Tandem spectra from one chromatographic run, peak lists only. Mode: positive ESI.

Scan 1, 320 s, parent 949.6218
184.0710|11,
319.2440|6,
337.2506|18,
338.2577|4,
339.2626|3,
412.2831|100,
413.2872|33,
414.2377|4,
414.2994|24,
415.3014|7,
427.2825|6,
428.2869|3,
430.2924|71,
431.2957|20,
432.3102|9,
433.3097|3,
445.2937|8,
448.3059|30,
449.3023|9,
450.3175|7,
451.3100|3,
464.2802|8,
465.2866|3,
466.3123|55,
467.3185|18,
468.3118|6,
472.3009|8,
481.3180|2,
482.3219|10,
483.3289|4,
488.2971|17,
498.3849|2,
502.3133|2,
503.3055|7,
504.2638|2,
504.3093|4

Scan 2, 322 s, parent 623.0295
125.9885|4,
201.1622|3,
204.9743|3,
245.9347|3,
274.9332|3,
287.9485|6,
289.9441|5,
290.9247|5,
291.9355|4,
329.9607|6,
331.9525|8,
333.9536|5,
351.9608|10,
353.9582|7,
373.9646|3,
391.9711|3,
393.9683|24,
394.9817|4,
395.9734|4,
413.9745|14,
415.9739|17,
455.9867|24,
457.9733|4,
475.9936|18,
477.9900|38,
478.9861|4,
496.0063|3,
539.8731|3,
540.0072|93,
541.0085|8,
542.0120|4,
558.0174|33,
559.0085|4,
623.0339|100

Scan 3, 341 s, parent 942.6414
184.0731|100,
185.0768|7,
482.3237|1,
494.3202|2,
502.3246|1,
520.3376|33,
521.3401|11,
522.3442|2

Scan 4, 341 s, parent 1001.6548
104.1083|7,
184.0733|100,
185.0758|5,
258.1059|2,
337.2569|1,
412.2834|2,
430.3004|1,
464.3152|3,
466.3165|2,
480.3088|1,
482.3214|35,
483.2438|4,
483.3238|8,
484.2558|1,
484.3144|2,
502.3140|1,
518.3311|2,
520.2035|1,
520.3386|29,
521.3411|7,
522.3380|2,
542.3185|7,
543.3210|1,
1001.6608|3

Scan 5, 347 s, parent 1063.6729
104.1069|26,
105.1098|2,
184.0735|100,
185.0759|6,
258.1095|2,
478.3264|1,
496.3372|34,
497.3413|10,
498.3472|1,
502.3261|5,
503.3329|2,
518.3174|5,
520.3383|91,
521.3417|26,
522.3403|5,
526.3268|4,
527.3354|1,
534.3500|1,
542.3188|1,
544.3381|89,
545.3421|31,
546.3431|6,
550.3292|2,
558.3543|1,
566.3222|3,
567.3252|1,
568.3383|39,
569.3436|14,
570.3453|2,
1063.6732|21

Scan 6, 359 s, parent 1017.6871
104.1073|8,
184.0732|100,
185.0769|7,
258.1088|2,
459.2497|1,
478.3266|3,
496.3371|57,
497.3412|15,
498.3412|2,
504.3466|2,
518.3181|3,
519.3257|1,
520.3345|4,
521.3480|1,
522.3539|40,
523.3551|12,
524.3622|3,
544.3354|1,
1017.6922|8

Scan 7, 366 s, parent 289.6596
95.0769|13,
104.1090|21,
109.1023|26,
110.1113|11,
135.0945|11,
164.9863|11,
176.0683|13,
181.0289|15,
184.0729|84,
185.0756|21,
203.0943|42,
204.1028|37,
214.9333|25,
216.1033|11,
216.9637|13,
217.0991|20,
218.1137|13,
232.1308|100,
233.1367|52,
237.9950|26,
240.0916|47,
240.9547|16,
241.1015|14,
244.9527|12,
246.0979|26,
246.1533|94,
247.1494|18,
252.9569|13,
255.9589|12,
255.9980|87,
270.9719|32,
273.2202|12,
274.0092|33,
275.0172|11,
287.1695|11,
288.1277|20

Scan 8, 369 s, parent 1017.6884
104.1074|12,
184.0733|26,
185.0758|1,
258.1092|1,
492.3438|5,
493.3484|1,
496.3390|8,
497.3351|2,
508.3755|1,
510.3529|100,
511.3564|23,
512.3617|3,
522.3540|8,
523.3570|2,
524.3637|1,
532.3393|2,
544.3338|1

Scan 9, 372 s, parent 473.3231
161.0912|2,
163.1533|1,
173.1322|3,
175.1456|2,
176.9928|4,
183.1170|1,
184.0728|3,
185.0796|1,
191.0939|1,
191.1826|2,
195.0032|3,
228.1101|2,
236.0847|1,
238.2572|1,
239.1705|1,
245.1513|3,
246.2195|1,
282.1097|1,
288.2018|2,
323.2923|2,
350.1679|1,
355.2812|2,
397.2457|2,
413.3232|1,
431.2446|7,
432.2877|2,
433.2782|2,
438.3101|4,
439.3166|2,
440.3050|1,
454.2931|2,
455.3042|1,
456.3507|1,
470.3383|3,
471.3354|2,
473.3224|100

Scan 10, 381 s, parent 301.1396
99.0631|2,
113.0285|2,
124.9927|2,
133.1014|3,
136.9383|2,
147.0299|3,
155.0889|3,
159.0859|2,
160.1421|2,
162.0842|2,
163.0484|2,
167.0607|5,
181.0253|3,
184.0727|15,
190.9680|4,
198.9658|4,
199.0246|2,
210.1055|2,
215.0133|3,
216.9831|5,
222.9774|2,
228.9604|2,
228.9821|4,
235.0649|2,
238.0362|2,
240.0969|7,
240.9752|2,
243.0182|2,
245.0643|4,
253.0779|8,
253.1955|2,
258.0411|3,
271.0864|14,
283.0133|3,
299.0677|3,
301.1407|100

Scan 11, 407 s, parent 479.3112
95.0535|6,
117.0733|15,
136.0957|6,
147.0499|6,
147.0833|20,
149.0833|6,
155.0121|8,
161.1341|8,
168.0818|6,
172.0870|5,
181.0503|6,
184.0276|10,
184.0719|41,
200.1342|9,
209.1166|6,
224.1321|6,
240.0897|7,
252.2664|8,
257.0135|7,
259.1416|6,
276.2587|6,
286.2054|6,
294.2927|8,
306.2904|6,
308.3313|13,
310.3016|9,
318.2603|6,
326.3241|6,
341.2929|9,
348.3029|6,
446.3036|6,
448.2929|9,
448.3305|21,
449.3262|10,
477.3229|10,
479.3108|100

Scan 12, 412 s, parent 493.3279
104.1075|12,
125.0014|5,
163.0142|1,
184.0726|100,
185.0804|2,
191.1763|1,
199.0202|2,
258.1073|3,
313.2765|2,
478.3189|2,
491.4197|1,
493.3289|38

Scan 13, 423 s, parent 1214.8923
146.9803|2,
184.0739|9,
597.4830|5,
598.4872|2,
721.4739|17,
722.4810|6,
723.4834|2,
778.5357|3,
779.5443|2,
780.5509|100,
781.3122|1,
781.5555|44,
782.4337|1,
782.5595|14,
783.5585|3,
804.5550|1

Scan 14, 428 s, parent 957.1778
149.0236|2,
245.0133|4,
245.0777|2,
247.0100|3,
277.1431|1,
299.1245|11,
300.1265|1,
489.0827|100,
490.0858|23,
491.0797|62,
492.0831|13,
493.0784|8,
494.0811|1

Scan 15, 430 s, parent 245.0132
108.9835|10,
120.9609|6,
121.0937|7,
122.9597|6,
135.1189|8,
167.0233|5,
172.9587|100,
172.9978|6,
173.9483|6,
174.9296|9,
174.9550|66,
190.9638|20,
192.9674|6,
201.1803|6

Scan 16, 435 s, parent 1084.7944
146.9811|15,
164.9921|1,
184.0746|1,
575.5028|4,
576.5058|2,
597.4846|18,
598.4843|7,
599.4896|2,
721.4759|30,
722.4791|14,
723.4847|3,
780.5506|100,
781.3681|2,
781.5535|46,
782.5603|15,
783.5596|3

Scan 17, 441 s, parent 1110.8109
146.9827|16,
164.9943|1,
184.0734|2,
564.2606|1,
575.5023|5,
576.5039|2,
597.4857|20,
598.4918|7,
599.4951|3,
721.3522|3,
721.4783|35,
722.4799|14,
723.4862|4,
724.4924|1,
780.2715|1,
780.3439|2,
780.5497|100,
781.5529|48,
782.4179|1,
782.5565|14,
783.5561|4

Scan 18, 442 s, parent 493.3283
104.1092|5,
119.0840|1,
124.9972|2,
133.0703|1,
133.0986|1,
147.0812|2,
149.0245|1,
184.0347|2,
184.0730|43,
185.0594|1,
185.0758|1,
192.9662|1,
258.1011|1,
299.1259|1,
307.2617|1,
313.2794|1,
322.2872|1,
404.3515|1,
407.1512|1,
407.2178|2,
422.2386|1,
436.2625|5,
436.3206|1,
437.2688|1,
450.2935|1,
464.3633|5,
466.2177|1,
467.2397|1,
478.3249|2,
480.2538|3,
490.2727|1,
490.4381|1,
491.0797|1,
491.3604|1,
491.4460|1,
493.3262|100

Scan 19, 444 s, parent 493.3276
104.1093|12,
117.0659|1,
124.9983|3,
135.0493|1,
147.0797|3,
148.0947|1,
182.1308|2,
184.0740|100,
207.1039|2,
235.2272|2,
244.1518|1,
247.0112|1,
250.1775|1,
258.1106|2,
260.1844|2,
295.0565|1,
299.1234|2,
313.2736|4,
322.2646|2,
322.2962|2,
346.2806|2,
364.3366|2,
407.2129|3,
412.2105|1,
430.3740|2,
436.2518|6,
436.3442|3,
458.4046|3,
459.4198|2,
464.3615|15,
466.2427|2,
475.1861|1,
478.3413|2,
490.3081|1,
491.3205|2,
493.3261|50

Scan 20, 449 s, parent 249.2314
95.0380|3,
95.0597|13,
96.0731|5,
106.0324|3,
108.0677|3,
136.0959|4,
137.1030|3,
218.1284|5,
249.2297|100

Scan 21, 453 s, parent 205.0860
121.0332|34,
122.0082|5,
122.0353|8,
148.9877|6,
149.0236|100,
150.0066|11,
150.0256|6,
190.1088|7

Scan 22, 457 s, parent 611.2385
149.0235|27,
150.0270|3,
159.0643|3,
159.0840|5,
201.0729|10,
203.0694|53,
204.0710|7,
221.0813|6,
245.0667|5,
317.1308|4,
327.1803|5,
327.2237|30,
328.2224|8,
351.0870|10,
353.1708|11,
355.1863|3,
371.1738|4,
373.1953|13,
374.1922|3,
447.1411|14,
448.1302|3,
465.1477|3,
519.1549|4,
519.1945|7,
520.1953|3,
521.1298|4,
521.2181|40,
522.2260|9,
552.2789|4,
575.2614|100,
576.2637|33,
577.2707|5,
608.2926|5,
609.2314|4,
609.2893|6,
611.2378|72

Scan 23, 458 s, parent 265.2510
95.0853|6,
97.0649|3,
108.0696|11,
109.0762|40,
110.0802|7,
111.1156|3,
119.0653|3,
121.0665|4,
122.0833|7,
125.1008|4,
135.0898|3,
135.1194|8,
149.1326|5,
150.1152|4,
163.1421|4,
177.1682|3,
178.1246|2,
179.1809|4,
191.1840|2,
197.0789|2,
205.1976|2,
218.1642|3,
218.1884|2,
221.1940|5,
235.2123|3,
248.2197|4,
249.2173|3,
263.2485|100

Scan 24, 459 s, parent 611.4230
125.0211|2,
131.0841|1,
149.0223|14,
150.0288|1,
159.0818|2,
201.0736|6,
203.0680|19,
204.0730|2,
205.0650|1,
205.0876|2,
221.0768|2,
245.0744|1,
327.2238|18,
328.2306|5,
329.2115|1,
351.0866|2,
353.1624|2,
371.1981|1,
373.1880|3,
374.1986|1,
447.1399|3,
448.1401|1,
479.2446|2,
519.1907|2,
521.1597|1,
521.2047|6,
522.2047|2,
550.2269|2,
550.2504|2,
551.2432|1,
552.2667|4,
553.2491|2,
575.2568|18,
576.2543|8,
609.2621|3,
611.4271|100

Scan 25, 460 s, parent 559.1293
140.0696|1,
149.0221|16,
150.0266|7,
151.0305|2,
159.0795|10,
160.0833|5,
161.0229|2,
175.0393|2,
177.0946|2,
203.0703|29,
204.0735|14,
205.0448|1,
205.0774|1,
223.0619|2,
224.0694|2,
225.0453|5,
226.0441|3,
227.0418|3,
268.9969|1,
285.0145|2,
286.0031|2,
287.0094|3,
288.0126|1,
299.0609|2,
300.0675|2,
301.0620|5,
302.0575|1,
304.0325|1,
352.0787|1,
356.0531|1,
357.0698|6,
358.0697|2,
359.0745|1,
374.0964|1,
375.1039|1,
559.1298|100

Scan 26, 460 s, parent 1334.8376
146.9823|2,
184.0735|6,
597.4823|4,
598.4864|1,
721.4762|14,
722.4788|5,
723.4844|1,
780.5495|100,
781.5517|47,
782.5573|15,
783.5617|3,
784.5829|4,
785.5912|2

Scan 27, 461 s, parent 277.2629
107.0577|2,
109.0734|1,
121.0294|4,
121.0759|2,
122.0854|10,
123.0911|32,
135.0941|5,
136.0995|3,
137.1042|2,
141.0622|1,
148.1076|1,
148.9637|1,
149.0238|94,
149.1100|3,
150.0153|4,
150.1134|1,
151.1181|2,
167.1655|1,
178.0721|1,
178.1362|1,
233.1375|2,
262.2303|6,
263.2430|2,
275.2631|2,
277.2635|100

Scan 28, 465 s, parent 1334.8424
146.9802|3,
184.0734|15,
577.2820|1,
597.4815|4,
598.4709|2,
721.4795|15,
722.4831|7,
723.4881|2,
758.5723|1,
780.5496|100,
781.5540|47,
782.5583|13,
783.5585|2,
784.5810|6,
785.5878|1

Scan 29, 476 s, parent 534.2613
149.0262|1,
461.2606|2,
462.2548|1,
475.1489|1,
475.2441|9,
476.2515|4,
477.2553|1,
489.1573|2,
489.2626|44,
490.2673|16,
491.2723|4,
492.2480|1,
493.2555|1,
519.2332|1,
531.3837|1,
532.4326|1,
532.4918|1,
534.2601|100

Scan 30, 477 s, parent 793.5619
146.9829|12,
184.0730|100,
185.0736|5,
186.0799|2,
575.5004|2,
597.4811|5,
598.4821|3,
601.4960|1,
602.5342|1,
613.5365|2,
623.4968|4,
624.5107|2,
651.5458|2,
653.5468|2,
654.5544|1,
721.3911|1,
721.4749|10,
722.4884|3,
731.4800|1,
734.4609|1,
735.4780|2,
735.5298|3,
736.5347|2,
737.4518|2,
737.4974|4,
747.4854|6,
748.4953|2,
749.4971|1,
780.5533|16,
781.5565|9,
782.5676|2,
783.5721|1,
784.5872|2,
789.6058|1,
790.5365|2,
790.5764|2

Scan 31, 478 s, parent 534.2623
280.2292|1,
447.2480|1,
461.1549|1,
461.2316|2,
462.1996|1,
462.2448|1,
462.2847|1,
475.2455|10,
476.2003|1,
476.2513|3,
477.2477|1,
489.0757|1,
489.2625|41,
489.3519|1,
490.2661|19,
491.2671|3,
492.2795|1,
500.4537|1,
506.1972|1,
517.2684|1,
518.2532|1,
531.2675|1,
532.2689|1,
532.4781|3,
534.2594|100

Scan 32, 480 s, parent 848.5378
146.9824|100,
155.0096|6,
164.9957|11,
184.0762|87,
185.0782|11,
190.1710|5,
239.2386|5,
263.2408|8,
355.3055|5,
465.2325|8,
466.2542|11,
509.4946|5,
524.3065|6,
575.5031|20,
576.4974|6,
597.3777|6,
597.4868|51,
598.4842|36,
661.4778|5,
663.5386|11,
665.5511|9,
666.5546|6,
721.4681|62,
722.3792|6,
722.4728|19,
780.3889|7,
780.5559|98,
781.3713|9,
781.4429|7,
781.5566|45,
782.5438|12,
782.5751|14,
783.5585|8,
787.5179|9,
807.9860|6,
846.5829|6

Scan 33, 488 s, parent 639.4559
99.0404|2,
111.0078|1,
150.0281|1,
229.0432|1,
229.0878|1,
250.2543|1,
252.2425|1,
264.2146|1,
264.2701|10,
265.2715|1,
282.2768|1,
283.2251|1,
295.9916|1,
301.1272|1,
311.2984|1,
338.2748|1,
340.2075|1,
354.3660|1,
418.1060|1,
563.4135|1,
620.4269|1,
637.4008|1,
639.4592|100

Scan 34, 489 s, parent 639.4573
97.1025|2,
99.0428|5,
111.0587|2,
149.0251|2,
184.0667|5,
220.1721|2,
229.1145|5,
251.2485|3,
252.2697|4,
264.2459|8,
264.2696|15,
265.2757|4,
266.2791|2,
281.1884|2,
282.2773|4,
283.2200|3,
301.1148|2,
338.1772|2,
500.2224|2,
589.6165|2,
619.6279|2,
636.1136|5,
636.1572|11,
636.4498|2,
637.1360|13,
639.4534|100

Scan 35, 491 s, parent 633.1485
149.0260|1,
167.0511|1,
223.0369|1,
223.0631|2,
224.0644|1,
225.0435|2,
226.0429|1,
227.0430|2,
264.2681|3,
282.2722|1,
285.0131|1,
286.0108|1,
287.0054|2,
288.0091|1,
289.0007|1,
299.0605|2,
300.0611|1,
301.0550|2,
302.0572|1,
303.0244|1,
305.0154|1,
355.0700|2,
356.0714|2,
357.0634|3,
358.0663|1,
359.0224|1,
359.0499|1,
360.0252|1,
361.0133|1,
362.0343|1,
373.0870|1,
633.1481|100

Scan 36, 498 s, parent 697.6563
124.9697|3,
148.9980|3,
149.1339|3,
163.0181|3,
180.1307|3,
184.0202|4,
184.0749|96,
185.0789|11,
186.0780|4,
203.0653|8,
227.1646|3,
262.2594|4,
303.0348|3,
336.7239|3,
337.2695|8,
347.0218|6,
360.3180|100,
361.2657|6,
361.3193|21,
362.3313|4,
421.2116|6,
432.2172|3,
468.4074|3,
503.2176|3,
513.3566|3,
561.5199|3

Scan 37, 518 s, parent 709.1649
124.9944|3,
184.0117|2,
184.0724|100,
185.0761|31,
186.0773|18,
337.2510|1,
356.0707|1,
528.4733|2,
706.9149|1,
707.0207|2,
707.1671|37,
709.1710|21

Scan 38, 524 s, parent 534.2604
181.1064|1,
184.0332|1,
377.9633|1,
421.2297|1,
447.2510|1,
448.2281|1,
461.1578|1,
461.2412|3,
462.2367|1,
462.2867|1,
473.2247|1,
475.2492|11,
476.2421|4,
477.2534|1,
487.7818|1,
489.1084|1,
489.2628|47,
490.1339|1,
490.2675|20,
491.1838|1,
491.2403|3,
492.2717|1,
505.2012|1,
505.2592|1,
507.2587|1,
516.1691|1,
519.2278|1,
520.2371|1,
520.2659|1,
531.4105|1,
531.5122|1,
532.4200|1,
534.2583|100

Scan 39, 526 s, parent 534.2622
115.8839|2,
184.0770|2,
240.2748|2,
250.1442|2,
257.2439|2,
269.0796|2,
446.2014|2,
461.2389|3,
461.3042|2,
463.2909|2,
475.2398|16,
476.2678|2,
489.1555|2,
489.2602|44,
490.1402|2,
490.2631|20,
491.2089|3,
491.2644|4,
531.3607|3,
531.4926|2,
532.3528|3,
532.3928|4,
532.4929|4,
534.2574|100

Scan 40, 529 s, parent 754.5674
105.0739|1,
109.1008|1,
119.0852|2,
135.1172|1,
146.9814|29,
164.9922|2,
184.0727|100,
185.0758|2,
203.1783|4,
239.2325|1,
294.3135|2,
307.3007|3,
358.3079|2,
361.2681|13,
362.2734|4,
363.2748|1,
389.3060|2,
392.2911|4,
393.2929|2,
441.2244|2,
542.4823|3,
543.4925|1,
551.5005|7,
552.4722|1,
552.5075|2,
573.4842|9,
574.4889|3,
599.4924|1,
613.5438|9,
614.5568|5,
666.4805|2,
667.4722|1,
697.4762|10,
698.4785|2,
723.4946|1,
725.5545|1

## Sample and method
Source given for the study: animalia
MS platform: maXis
Preparation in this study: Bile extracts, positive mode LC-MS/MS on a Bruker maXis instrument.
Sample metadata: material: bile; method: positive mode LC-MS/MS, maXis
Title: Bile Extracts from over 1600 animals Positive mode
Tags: Bile Acids, Animals, Bile Salts
